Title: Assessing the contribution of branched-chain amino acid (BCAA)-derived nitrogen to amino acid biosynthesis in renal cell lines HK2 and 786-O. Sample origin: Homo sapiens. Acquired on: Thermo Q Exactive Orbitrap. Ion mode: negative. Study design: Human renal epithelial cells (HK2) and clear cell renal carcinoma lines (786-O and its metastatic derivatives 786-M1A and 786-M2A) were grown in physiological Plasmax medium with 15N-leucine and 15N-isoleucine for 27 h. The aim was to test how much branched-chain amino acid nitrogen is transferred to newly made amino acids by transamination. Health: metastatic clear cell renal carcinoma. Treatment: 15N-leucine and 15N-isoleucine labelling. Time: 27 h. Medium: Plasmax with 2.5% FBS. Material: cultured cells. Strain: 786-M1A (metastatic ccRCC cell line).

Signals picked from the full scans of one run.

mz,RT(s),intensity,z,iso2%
145.997,646,1.2e5,-,-
552.117,646,8.9e4,-,-
265.147,646,7.6e4,-,-
320.010,647,8.7e5,-,-
138.019,647,6.3e5,-,-
236.030,647,5.0e5,-,-
388.013,647,3.4e5,-,-
397.987,647,2.7e5,-,-
321.007,647,2.2e5,1,-
196.866,647,2.2e5,-,-
171.847,647,1.2e5,-,-
398.985,647,1.2e5,-,-
167.057,647,1.0e5,-,-
465.989,647,9.6e4,-,-
451.086,647,9.4e4,-,-
223.798,647,7.0e4,-,-
565.094,647,6.5e4,-,-
245.102,647,6.4e4,-,-
318.021,647,5.5e4,-,-
121.040,648,5.7e5,-,-
169.849,648,3.5e5,-,-
80.965,648,2.6e5,-,-
171.066,648,2.1e5,-,-
131.035,648,8.4e4,-,-
168.049,648,7.2e4,-,-
562.035,648,7.0e4,-,-
126.031,648,5.9e4,-,-
270.005,648,5.6e4,-,-
94.982,650,1.4e5,-,-
94.993,650,1.2e5,-,-
329.123,650,6.6e4,-,-
233.030,650,5.7e4,-,-
301.064,651,5.7e5,-,-
369.067,651,1.4e5,-,-
175.060,651,9.2e4,-,-
141.923,651,7.3e4,-,-
173.045,651,6.8e4,-,-
191.128,651,6.6e4,-,-
187.060,651,6.1e4,-,-
165.019,652,8.9e5,-,-
